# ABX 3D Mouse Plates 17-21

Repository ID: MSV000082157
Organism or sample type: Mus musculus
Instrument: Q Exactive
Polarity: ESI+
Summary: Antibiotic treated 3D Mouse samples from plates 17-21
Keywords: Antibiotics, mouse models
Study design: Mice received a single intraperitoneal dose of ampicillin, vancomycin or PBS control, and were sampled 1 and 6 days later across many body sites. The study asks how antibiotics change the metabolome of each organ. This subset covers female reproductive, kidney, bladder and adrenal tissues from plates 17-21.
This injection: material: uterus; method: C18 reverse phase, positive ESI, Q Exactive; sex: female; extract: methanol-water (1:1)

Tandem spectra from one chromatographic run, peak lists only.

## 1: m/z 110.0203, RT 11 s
> 69.934(8.2)
> 70.942(2.6)
> 72.938(6.9)
> 77.999(15.0)
> 87.004(100.0)
> 88.005(4.9)
> 90.948(4.9)
> 96.010(6.1)

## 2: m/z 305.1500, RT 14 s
> 122.925(79.1)
> 124.938(22.8)
> 142.948(62.5)
> 151.951(22.7)
> 153.949(17.8)
> 169.986(100.0)
> 191.077(17.1)
> 226.970(17.9)
> 237.070(21.9)
> 286.991(28.0)

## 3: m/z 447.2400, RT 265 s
> 98.859(2.6)
> 164.213(2.7)
> 241.744(3.0)
> 382.955(2.7)
> 447.236(100.0)

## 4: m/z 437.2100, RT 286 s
> 109.026(31.4)
> 139.036(9.8)
> 209.079(15.9)
> 221.079(8.0)
> 248.746(7.5)
> 251.088(9.7)
> 273.003(7.8)
> 293.100(29.2)
> 349.127(33.3)
> 437.208(100.0)

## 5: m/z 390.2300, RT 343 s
> 165.862(4.7)
> 179.068(6.7)
> 262.155(4.8)
> 390.233(100.0)

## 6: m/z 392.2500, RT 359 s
> 261.147(1.0)
> 293.170(1.1)
> 317.209(1.5)
> 392.249(100.0)

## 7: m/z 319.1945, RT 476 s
> 56.965(6.5)
> 91.067(2.9)
> 149.124(2.7)
> 227.839(2.9)
> 319.194(100.0)

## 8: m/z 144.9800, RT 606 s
> 62.930(16.7)
> 103.956(12.1)
> 120.965(2.3)
> 121.966(100.0)
> 144.982(1.8)

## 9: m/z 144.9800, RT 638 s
> 62.930(17.1)
> 103.956(10.9)
> 121.966(100.0)
> 144.982(2.7)

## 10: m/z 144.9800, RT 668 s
> 62.930(16.8)
> 103.956(10.1)
> 121.966(100.0)
> 144.983(2.2)
